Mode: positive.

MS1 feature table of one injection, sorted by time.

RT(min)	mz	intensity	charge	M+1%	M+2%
16.97	521.484	1.3e1	-	-	-
16.97	477.397	9.1e0	-	-	-
16.98	129.988	4.1e1	-	-	-
16.98	690.681	1.9e1	-	-	-
16.98	226.183	1.9e1	-	-	-
16.98	496.475	1.8e1	-	-	-
16.99	393.305	2.6e1	-	-	-
16.99	697.654	2.6e1	-	-	-
16.99	362.922	2.4e1	-	-	-
17.00	360.328	4.7e1	-	-	-
17.00	414.275	2.7e1	-	-	-
17.00	612.636	1.7e1	-	-	-
17.00	236.982	1.6e1	-	-	-
17.00	331.213	1.6e1	-	-	-
17.00	556.589	1.5e1	-	-	-
17.00	271.189	9.7e0	-	-	-
17.01	692.713	2.2e1	-	-	-
17.01	313.334	1.5e1	-	-	-
17.01	718.725	1.4e1	-	-	-
17.01	567.348	1.2e1	-	-	-
17.01	633.627	2.6e1	-	-	-
17.01	102.089	2.0e1	-	-	-
17.01	566.899	1.6e1	-	-	-
17.01	528.555	1.6e1	-	-	-
17.01	480.441	1.5e1	-	-	-
17.02	554.563	3.9e1	-	-	-
17.02	569.585	2.5e1	-	-	-
17.02	601.552	2.0e1	-	-	-
17.02	700.655	1.3e1	-	-	-
17.02	643.590	1.2e1	-	-	-
17.03	182.194	2.6e1	-	-	-
17.03	570.597	2.3e1	-	-	-
17.03	217.106	1.9e1	-	-	-
17.03	259.155	1.8e1	-	-	-
17.03	527.534	1.7e1	-	-	-
17.03	544.470	1.6e1	-	-	-
17.03	559.511	1.4e1	-	-	-
17.03	703.673	1.3e1	-	-	-
17.04	621.616	3.1e1	-	-	-
17.04	663.669	2.5e1	-	-	-
17.04	401.939	2.2e1	-	-	-
17.04	520.477	2.0e1	-	-	-
17.04	656.616	1.9e1	-	-	-
17.04	525.516	1.8e1	-	-	-
17.04	559.394	1.7e1	-	-	-
17.05	548.526	3.9e1	-	-	-
17.05	540.554	3.6e1	-	-	-
17.05	565.561	3.4e1	-	-	-
17.05	553.555	2.2e1	-	-	-
17.05	391.290	2.1e1	-	-	-
17.05	700.677	1.9e1	-	-	-
17.05	575.413	1.8e1	-	-	-
17.05	476.414	1.2e1	-	-	-
17.06	607.587	3.7e1	-	-	-
17.06	628.586	2.5e1	-	-	-
17.06	584.614	2.0e1	-	-	-
17.06	668.626	1.8e1	-	-	-
17.06	779.501	1.4e1	-	-	-
17.06	136.024	1.1e1	-	-	-
17.06	545.493	9.9e0	-	-	-
17.06	602.574	4.1e1	-	-	-
17.06	662.654	4.1e1	-	-	-
17.06	579.561	3.0e1	-	-	-
17.06	577.551	2.9e1	-	-	-
17.06	658.622	2.9e1	-	-	-
17.06	706.743	1.9e1	-	-	-
17.06	732.746	1.9e1	-	-	-
17.07	562.539	4.7e1	-	-	-
17.07	362.926	3.4e1	-	-	-
17.07	368.394	2.6e1	-	-	-
17.07	651.669	2.6e1	-	-	-
17.07	534.498	2.4e1	-	-	-
17.07	691.692	1.7e1	-	-	-
17.07	541.560	1.5e1	-	-	-
17.07	509.479	1.4e1	-	-	-
17.07	470.472	1.3e1	-	-	-
17.07	483.475	1.0e1	-	-	-
17.08	550.541	4.2e1	-	-	-
17.08	524.520	3.8e1	-	-	-
17.08	443.317	3.3e1	-	-	-
17.08	619.601	2.8e1	-	-	-
17.08	583.601	2.4e1	-	-	-
17.08	468.456	1.7e1	-	-	-
17.09	1103.742	4.6e1	-	-	-
17.09	593.571	3.5e1	-	-	-
17.09	694.703	2.3e1	-	-	-
17.09	575.409	2.2e1	-	-	-
17.09	673.884	1.8e1	-	-	-
17.09	555.573	1.7e1	-	-	-
17.10	660.644	4.4e1	-	-	-
17.10	676.670	3.4e1	-	-	-
17.10	522.501	3.3e1	-	-	-
17.10	686.649	3.3e1	-	-	-
17.10	597.614	2.8e1	-	-	-
17.10	1105.757	2.5e1	-	-	-
17.10	577.558	2.4e1	-	-	-
17.10	359.233	1.6e1	-	-	-
17.10	518.470	1.5e1	-	-	-
17.10	149.933	1.5e1	-	-	-
17.10	331.205	1.4e1	-	-	-
17.10	497.490	1.0e1	-	-	-
17.11	565.553	3.4e1	-	-	-
17.11	748.522	2.7e1	-	-	-
17.11	566.885	2.6e1	-	-	-
17.11	704.702	2.2e1	-	-	-
17.11	603.570	2.1e1	-	-	-
17.11	506.483	2.1e1	-	-	-
17.11	619.441	2.1e1	-	-	-
17.11	486.491	9.1e0	-	-	-
17.12	588.560	4.3e1	-	-	-
17.12	688.686	3.9e1	-	-	-
17.12	215.124	3.5e1	-	-	-
17.12	510.505	3.3e1	-	-	-
17.12	680.478	2.9e1	-	-	-
17.12	551.540	2.6e1	-	-	-
17.12	701.411	2.5e1	-	-	-
17.12	659.624	2.4e1	-	-	-
17.12	684.637	2.4e1	-	-	-
17.12	558.501	2.4e1	-	-	-
17.12	702.696	2.2e1	-	-	-
17.12	742.507	2.1e1	-	-	-
17.12	498.497	1.9e1	-	-	-
17.12	517.446	1.3e1	-	-	-
17.12	688.672	3.9e1	-	-	-
17.12	722.507	1.7e1	-	-	-
17.12	514.536	1.6e1	-	-	-
17.13	532.490	2.9e1	-	-	-
17.13	572.513	2.8e1	-	-	-
17.13	531.385	2.6e1	-	-	-
17.13	752.537	2.5e1	-	-	-
17.13	631.607	2.4e1	-	-	-
17.13	471.332	2.3e1	-	-	-
17.13	537.908	1.9e1	-	-	-
17.14	487.364	3.5e1	-	-	-
17.14	638.663	3.4e1	-	-	-
17.14	401.942	2.9e1	-	-	-
17.14	591.567	2.6e1	-	-	-
17.14	663.675	2.2e1	-	-	-
17.14	480.448	1.6e1	-	-	-
17.14	304.299	1.1e1	-	-	-
17.14	397.285	9.1e0	-	-	-
17.15	588.551	3.1e1	-	-	-
17.15	714.682	2.0e1	-	-	-
17.15	730.719	1.9e1	-	-	-
17.15	605.892	1.6e1	-	-	-
17.15	701.696	1.1e1	-	-	-
17.16	650.665	4.7e1	-	-	-
17.16	689.165	3.4e1	1	70	-
17.16	699.227	3.3e1	-	-	-
17.16	661.645	2.2e1	-	-	-
17.16	634.877	2.0e1	-	-	-
17.16	693.726	1.7e1	-	-	-
17.16	511.503	1.6e1	-	-	-
17.16	728.714	1.5e1	-	-	-
17.16	756.731	1.2e1	-	-	-
17.17	698.226	4.6e1	-	-	-
17.17	686.203	4.6e1	1	53	-
17.17	562.530	4.3e1	-	-	-
17.17	664.668	3.0e1	-	-	-
17.17	701.222	1.6e1	-	-	-
17.17	741.872	1.6e1	-	-	-
17.17	631.829	1.0e1	-	-	-
17.17	624.641	4.3e1	-	-	-
17.17	859.608	3.9e1	-	-	-
17.17	484.481	2.0e1	-	-	-
17.17	197.975	1.6e1	-	-	-
17.17	647.469	1.3e1	-	-	-
17.17	499.510	1.2e1	-	-	-
17.17	681.702	1.2e1	-	-	-
17.17	501.870	1.0e1	-	-	-
17.18	496.482	2.6e1	-	-	-
17.18	651.677	2.4e1	-	-	-
17.18	525.521	2.1e1	-	-	-
17.18	504.458	1.5e1	-	-	-
17.19	595.604	3.6e1	-	-	-
17.19	664.680	3.3e1	-	-	-
17.19	692.704	3.2e1	-	-	-
17.19	527.543	2.1e1	-	-	-
17.19	673.877	2.0e1	-	-	-
17.19	750.527	1.9e1	-	-	-
17.19	598.540	1.5e1	-	-	-
17.19	468.449	1.2e1	-	-	-
17.19	486.495	1.1e1	-	-	-
17.19	454.445	9.3e0	-	-	-
17.20	399.316	4.1e1	-	-	-
17.20	146.981	3.5e1	-	-	-
17.20	575.422	2.9e1	-	-	-
17.20	555.575	2.4e1	-	-	-
17.20	673.651	1.8e1	-	-	-
17.20	643.609	1.7e1	-	-	-
17.20	559.512	1.4e1	-	-	-
17.20	124.085	1.1e1	-	-	-
17.20	660.817	8.6e0	-	-	-
17.21	674.667	3.9e1	-	-	-
17.21	182.191	3.5e1	-	-	-
17.21	597.625	2.5e1	-	-	-
17.21	716.712	2.3e1	-	-	-
17.21	515.362	2.2e1	-	-	-
17.21	236.986	2.0e1	-	-	-
17.21	173.081	1.0e1	-	-	-
